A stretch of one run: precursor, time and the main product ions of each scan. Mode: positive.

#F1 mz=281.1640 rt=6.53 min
53.983/38
105.869/38
107.095/40
113.019/41
118.926/40
133.076/61
136.939/42
137.102/50
149.035/90
152.121/100
175.055/41
178.982/41
182.004/40
182.044/41
183.112/39
198.949/41
224.147/84
230.045/43

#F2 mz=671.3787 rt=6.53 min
163.089/28
185.089/29
242.301/30
265.035/50
283.046/71
306.216/46
387.693/34
405.260/37
406.322/33
407.214/56
407.261/31
481.320/31
491.305/36
525.345/43
537.353/35
539.354/29
567.492/31
671.381/100

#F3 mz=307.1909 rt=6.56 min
91.060/53
101.065/46
109.107/47
118.930/50
131.101/48
133.003/44
135.130/44
136.941/100
149.102/55
161.050/48
162.963/57
172.965/46
175.016/59
180.974/53
207.031/50
211.028/53
214.921/54
229.041/45

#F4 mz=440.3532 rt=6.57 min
95.091/24
98.993/75
123.132/29
136.941/30
137.027/23
153.078/27
177.054/22
266.307/100
267.305/44
278.956/22
284.321/58
289.272/23
298.106/24
301.208/25
357.184/22
405.077/22
438.309/25
438.338/26

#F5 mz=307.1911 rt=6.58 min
98.933/84
133.125/83
138.075/90
157.111/83
174.971/88
180.977/72
184.093/100
191.061/74
195.985/74
196.997/90
199.138/81
204.066/88
233.174/79
246.905/72
259.093/79
271.087/98
274.984/78
295.213/76

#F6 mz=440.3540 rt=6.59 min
75.090/8
142.040/19
147.128/7
156.025/7
161.143/8
173.037/8
223.035/8
238.745/7
250.134/7
256.135/8
266.308/100
267.311/45
268.313/10
284.316/27
285.327/9
307.207/8
438.268/7
438.319/11

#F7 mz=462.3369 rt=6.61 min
109.109/27
177.011/100
205.148/29
236.034/30
236.178/30
262.952/26
281.245/34
311.295/28
339.320/30
339.404/34
343.253/26
358.412/28
390.280/27
417.280/39
417.335/50
418.269/45
419.293/78
424.288/32

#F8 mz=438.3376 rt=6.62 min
64.073/8
98.993/27
112.041/7
119.060/7
128.145/7
141.902/8
155.024/9
156.154/7
222.144/7
266.307/100
267.142/7
267.313/41
284.320/31
285.322/10
342.926/8
364.305/10
365.303/8
398.252/7

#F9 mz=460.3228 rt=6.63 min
174.090/38
179.014/50
230.163/45
237.133/36
267.943/41
279.185/38
287.229/58
331.681/41
342.287/59
362.080/37
372.252/36
376.291/35
389.270/50
417.272/100
417.351/45
419.290/78
441.340/36
458.263/38

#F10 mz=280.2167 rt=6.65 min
91.060/22
105.078/20
111.091/22
113.003/42
118.930/41
125.946/20
135.939/29
136.942/75
147.095/20
150.104/24
151.085/21
152.121/21
169.050/19
175.023/20
180.974/38
184.091/23
192.964/39
224.147/100

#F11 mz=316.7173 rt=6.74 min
104.117/75
105.125/88
106.093/85
152.962/85
177.041/87
181.060/93
184.124/77
188.132/75
203.132/100
210.984/73
213.101/75
240.119/75
260.913/82
264.035/97
274.143/88
289.096/85
313.173/90
314.375/77

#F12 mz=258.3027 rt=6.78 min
95.089/14
104.117/81
113.003/14
118.932/53
121.032/16
130.042/16
135.938/33
136.943/100
137.837/13
139.041/16
162.960/45
172.962/15
180.971/30
184.087/15
193.983/14
198.984/21
210.991/14
244.042/15

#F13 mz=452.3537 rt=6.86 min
111.112/17
115.014/16
131.105/15
145.121/16
163.082/16
169.014/15
201.193/19
220.199/16
278.703/20
280.323/100
281.330/26
284.169/15
298.336/17
304.224/17
311.060/18
385.122/21
387.129/19
393.266/16

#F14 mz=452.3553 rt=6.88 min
99.001/16
113.036/12
123.053/10
124.099/12
155.025/12
169.102/10
185.135/12
195.124/11
232.230/10
234.181/10
280.323/100
281.330/19
284.985/12
300.345/12
354.912/12
359.260/12
378.294/10
434.339/13

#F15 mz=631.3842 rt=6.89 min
110.044/53
142.099/54
147.183/49
155.025/47
211.159/47
289.218/49
321.067/50
335.286/48
363.201/52
363.232/87
365.157/100
365.180/64
366.159/52
367.177/48
367.310/53
407.091/53
485.246/48
527.345/57

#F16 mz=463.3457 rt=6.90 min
155.084/10
165.987/11
171.087/10
199.110/13
223.117/11
266.170/10
274.156/10
285.160/10
289.191/10
292.327/14
310.347/11
346.244/10
366.681/11
403.244/12
419.216/11
442.252/10
461.275/10
463.345/100

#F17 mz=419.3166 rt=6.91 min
143.059/11
161.146/12
164.935/10
171.083/14
175.002/10
183.096/11
237.093/11
262.946/11
272.186/11
285.126/11
309.229/12
310.726/11
318.046/11
359.203/12
389.294/15
394.756/12
417.289/14
419.315/100

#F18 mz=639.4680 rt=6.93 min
149.097/15
153.139/15
158.983/22
184.102/16
285.157/13
291.191/14
361.209/14
365.176/24
371.189/15
389.227/12
389.309/17
410.685/13
489.244/15
507.277/14
529.601/19
589.286/13
637.519/13
639.467/100

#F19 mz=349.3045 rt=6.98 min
99.068/21
105.043/20
109.111/26
119.092/21
121.109/19
123.089/33
131.093/22
131.098/20
131.105/26
152.141/22
176.131/23
179.160/100
189.143/20
213.086/21
244.889/23
264.931/21
293.236/19
307.891/20

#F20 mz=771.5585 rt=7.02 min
207.086/11
226.976/13
249.134/11
323.239/11
347.181/12
373.274/11
375.288/22
376.279/17
392.372/18
407.340/13
419.199/12
424.354/14
457.301/12
476.230/13
494.440/15
661.338/11
726.107/11
771.561/100

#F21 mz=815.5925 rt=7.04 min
104.115/32
165.933/29
211.153/23
347.178/28
349.298/28
356.158/28
362.883/26
363.213/24
395.235/24
419.216/32
459.337/26
460.315/25
556.854/26
593.221/23
615.192/28
647.245/28
777.378/30
815.599/100

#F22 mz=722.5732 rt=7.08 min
131.082/60
134.103/58
165.114/53
173.114/53
177.136/82
247.223/63
260.200/60
265.181/100
270.337/81
277.193/69
291.261/54
317.276/59
323.178/56
441.240/62
441.365/54
550.914/56
560.760/65
586.381/55

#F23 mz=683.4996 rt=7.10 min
111.124/5
185.138/6
223.142/9
243.194/5
270.330/8
295.230/5
301.170/7
367.221/6
387.270/5
387.721/5
392.324/5
404.289/8
405.203/7
410.362/5
419.227/5
443.182/5
605.280/5
683.501/100

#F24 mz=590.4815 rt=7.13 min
133.097/43
165.104/71
177.127/53
189.151/40
192.139/44
193.131/43
201.131/47
210.129/41
211.161/40
261.052/46
286.338/42
291.260/100
294.970/39
312.233/40
316.213/45
321.320/56
333.267/40
371.001/40

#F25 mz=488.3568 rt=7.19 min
139.085/7
146.009/15
177.008/97
195.019/13
210.990/11
290.966/9
297.087/7
308.973/9
359.244/10
365.336/16
383.207/10
427.300/17
428.304/8
445.310/100
446.313/34
447.326/43
448.330/13
482.278/8

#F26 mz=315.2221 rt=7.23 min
117.086/43
133.070/48
136.943/100
148.971/43
158.115/44
158.927/41
159.073/42
172.969/50
174.960/45
176.999/45
196.007/41
210.991/69
213.104/45
217.021/45
259.164/46
259.299/55
295.230/46
306.210/47

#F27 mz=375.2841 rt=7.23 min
131.093/15
133.118/18
148.134/16
155.119/18
167.061/22
169.100/17
183.139/15
197.145/19
249.128/17
254.192/16
256.900/17
278.956/18
295.819/16
308.195/18
325.206/24
330.305/16
361.221/16
375.288/100

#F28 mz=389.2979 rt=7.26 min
145.167/58
159.108/64
164.126/74
174.966/68
176.129/58
183.174/58
184.038/62
215.017/64
216.120/61
216.151/59
230.139/61
240.066/65
249.137/61
249.895/64
270.160/58
272.150/57
276.144/100
386.336/64

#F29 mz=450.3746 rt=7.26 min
120.094/11
138.157/11
153.048/11
162.975/11
164.065/14
165.044/12
175.150/11
265.191/11
353.324/13
376.329/44
377.313/11
406.296/12
431.374/11
432.364/100
433.366/36
433.423/11
434.420/11
447.351/12

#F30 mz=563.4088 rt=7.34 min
104.115/57
109.107/54
139.123/57
154.099/73
285.355/58
291.141/56
292.715/63
293.199/51
294.335/92
361.149/51
414.862/55
433.423/55
448.861/63
478.330/68
496.092/60
507.260/70
561.417/54
563.416/100

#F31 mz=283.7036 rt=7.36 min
111.090/68
125.008/69
143.090/75
144.008/68
158.050/80
163.123/69
184.092/77
187.044/77
197.023/100
198.986/66
215.987/71
239.090/74
252.188/74
263.905/68
264.083/78
274.697/69
280.104/83
282.156/72

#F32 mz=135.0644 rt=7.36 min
84.146/5
116.939/44
121.098/100
122.101/41

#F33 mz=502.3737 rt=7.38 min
120.986/26
173.091/23
177.005/68
177.107/24
184.097/23
195.069/22
232.169/23
281.208/25
293.680/24
316.688/26
369.251/23
395.840/28
398.069/26
408.252/24
446.332/37
459.330/100
459.427/27
460.325/85

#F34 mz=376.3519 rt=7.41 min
95.093/74
104.113/100
109.117/74
115.093/61
127.088/60
131.095/63
151.090/63
154.980/65
158.053/69
160.006/84
160.084/77
160.134/65
165.060/60
166.072/60
199.185/61
316.249/73
319.254/68
331.246/60

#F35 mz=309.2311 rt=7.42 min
65.035/51
104.113/100
104.135/49
107.093/39
116.114/63
121.984/42
132.987/40
143.057/55
150.064/43
150.989/40
157.138/41
157.988/60
158.945/41
159.068/51
184.084/41
206.059/51
235.087/41
253.108/77

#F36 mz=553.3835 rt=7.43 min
104.114/70
121.075/100
122.081/49
123.057/50
125.106/48
128.030/48
159.101/52
162.102/65
170.132/57
197.149/77
208.142/55
226.182/48
235.167/49
299.166/49
309.222/67
373.243/49
383.667/50
553.389/82

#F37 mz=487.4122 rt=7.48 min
119.092/11
129.000/13
157.036/10
169.058/12
177.010/15
178.113/11
203.135/12
228.141/12
305.270/10
367.235/18
375.296/10
379.172/11
383.188/11
416.213/10
421.235/12
441.279/10
485.303/11
487.406/100

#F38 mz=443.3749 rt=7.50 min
93.075/11
120.116/13
151.006/11
165.111/12
227.174/10
243.117/10
245.144/11
283.700/12
290.011/10
292.171/11
312.381/11
335.294/11
336.918/13
359.324/9
367.253/12
376.295/10
381.273/12
443.373/100

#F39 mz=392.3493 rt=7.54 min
95.095/39
139.083/41
149.040/72
149.063/52
153.110/41
157.081/46
173.065/46
203.121/42
218.096/45
220.164/41
262.197/100
263.201/42
276.225/46
277.223/41
303.215/40
311.235/42
327.256/45
347.326/50

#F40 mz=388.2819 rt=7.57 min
100.085/62
105.086/51
119.104/59
125.072/44
194.143/45
207.017/56
207.094/53
229.023/51
247.196/45
263.140/46
276.153/100
300.918/54
312.100/52
313.092/50
316.298/46
329.315/49
341.212/67
341.218/66

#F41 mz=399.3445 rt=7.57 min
90.922/21
127.122/22
138.082/23
143.097/21
159.134/31
161.080/21
175.158/40
186.152/21
195.147/22
198.114/25
201.095/25
271.274/24
283.318/27
286.329/21
313.221/24
346.310/21
348.953/21
399.344/100

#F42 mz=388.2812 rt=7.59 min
110.115/100
135.109/67
136.085/65
143.005/62
166.136/67
173.148/62
176.124/61
194.140/65
195.136/71
206.262/79
217.182/65
227.078/85
249.059/61
276.158/89
307.179/62
313.194/67
345.255/64
374.244/61

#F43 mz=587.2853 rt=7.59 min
120.055/11
147.089/12
227.168/11
233.190/17
237.127/10
261.052/14
285.786/14
287.341/10
341.221/15
415.227/10
455.804/13
484.291/11
524.224/11
527.506/11
528.275/14
562.413/11
584.445/11
587.284/100

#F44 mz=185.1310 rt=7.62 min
99.979/38
101.955/100
114.961/38
117.983/53
118.974/25
123.128/39
126.978/36
129.082/33
133.012/33
140.967/32
160.086/35
166.031/38
172.845/41

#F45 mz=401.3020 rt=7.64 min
109.076/24
111.124/20
125.106/20
133.118/19
134.045/19
143.107/19
144.992/20
160.989/19
161.147/25
164.935/21
167.128/20
181.111/20
182.149/19
210.913/24
263.159/26
341.206/20
343.235/19
399.346/100

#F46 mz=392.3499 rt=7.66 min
108.053/17
110.980/15
136.090/20
149.010/15
150.103/15
153.068/15
178.137/17
194.100/15
219.105/17
234.919/15
262.201/70
267.183/19
276.216/100
277.221/20
285.200/15
303.206/21
305.124/15
309.051/19

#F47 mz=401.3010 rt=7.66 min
125.106/42
133.008/36
139.015/46
140.158/50
143.016/42
164.123/46
171.046/38
183.023/37
221.125/36
223.166/38
229.128/36
262.933/45
267.120/39
285.197/36
335.212/39
345.233/42
361.262/41
399.343/100

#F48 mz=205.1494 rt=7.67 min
84.931/59
91.057/40
124.112/40
126.974/34
130.984/51
133.109/100
137.099/47
155.047/39
175.079/54
183.002/67
188.132/43
190.135/27

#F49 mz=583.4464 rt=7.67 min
153.063/28
174.133/54
192.871/25
237.170/30
239.111/35
248.171/26
282.705/26
301.128/25
301.173/30
302.236/26
323.228/25
336.181/26
346.258/26
347.207/28
357.271/51
476.156/30
581.449/31
583.445/100

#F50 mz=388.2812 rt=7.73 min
121.112/37
143.083/20
148.124/21
149.105/25
155.052/19
166.133/26
176.124/47
176.176/18
194.137/40
212.150/23
216.118/23
276.148/100
277.142/19
328.253/25
341.210/53
342.212/26
364.269/19
388.277/77

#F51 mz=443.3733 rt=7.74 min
108.099/75
147.092/78
193.103/88
196.116/78
197.157/75
199.073/64
206.082/73
245.104/71
249.172/75
265.139/76
281.709/80
286.702/69
292.739/100
299.104/100
331.210/80
349.202/64
428.279/68
439.991/68

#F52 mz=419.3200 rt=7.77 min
97.069/68
139.099/100
161.070/71
171.099/62
171.171/76
174.058/68
197.098/62
199.112/71
215.116/61
265.171/61
275.172/71
295.241/62
305.260/62
307.165/61
311.284/73
313.071/62
332.320/67
361.266/73

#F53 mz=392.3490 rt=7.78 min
150.118/14
178.137/12
180.974/13
214.137/12
216.084/14
227.222/13
239.287/12
243.092/12
260.933/17
262.202/100
263.201/25
264.209/16
276.233/12
285.196/13
292.902/14
293.110/13
322.220/14
333.257/13

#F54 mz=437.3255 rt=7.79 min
98.925/33
100.131/32
159.141/33
177.142/33
191.195/33
194.125/42
198.150/35
222.141/33
227.171/39
257.152/37
284.317/32
311.077/33
311.288/37
323.234/37
327.126/32
342.270/37
349.234/100
403.321/76

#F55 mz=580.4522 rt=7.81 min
123.046/20
165.101/20
174.077/19
174.125/100
175.139/31
206.943/18
252.099/21
254.105/40
308.212/18
319.254/20
325.206/19
333.310/23
404.809/20
467.405/20
469.335/23
559.389/19
577.455/26
580.456/36

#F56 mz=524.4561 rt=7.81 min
104.118/70
150.100/36
159.153/36
181.039/34
232.048/33
275.129/33
304.679/60
311.681/40
317.230/33
324.349/39
341.350/33
352.244/35
361.304/33
409.242/34
449.276/58
465.531/39
514.273/33
522.648/100

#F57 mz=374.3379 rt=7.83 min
106.988/25
107.060/32
107.089/26
113.034/32
123.094/42
135.061/29
146.993/27
150.054/38
155.094/30
179.161/25
183.085/31
199.163/29
213.083/28
241.178/27
256.145/31
261.135/26
265.139/27
374.337/100

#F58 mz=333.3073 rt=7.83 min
105.076/7
109.113/7
111.131/7
137.109/6
143.057/7
145.119/7
150.110/7
165.088/7
179.076/7
187.096/7
195.108/19
199.087/6
217.133/7
222.830/7
224.148/100
234.115/7
271.093/6
331.163/6

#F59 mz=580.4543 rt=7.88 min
57.952/25
157.121/29
159.128/26
163.082/26
163.963/26
174.128/100
175.124/31
205.177/27
243.971/32
254.096/30
255.165/32
282.146/30
301.222/26
307.175/24
374.906/25
550.387/24
578.452/25
580.460/31

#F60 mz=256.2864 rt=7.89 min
98.986/53
101.959/53
102.100/80
111.026/64
111.093/48
131.093/62
147.097/49
148.985/41
150.156/42
151.016/42
187.088/47
195.049/40
198.117/53
198.147/47
205.034/41
224.163/52
226.140/57
256.287/100

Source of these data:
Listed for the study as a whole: Acropora, Porites
MS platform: maXis
Transect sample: B
Method: maXis qTOF positive mode
Setting: Vostok island
Extract: 70% methanol
Material: coral or algae tissue disc
Dataset: Southern Line Islands Coral Interactions metabolome
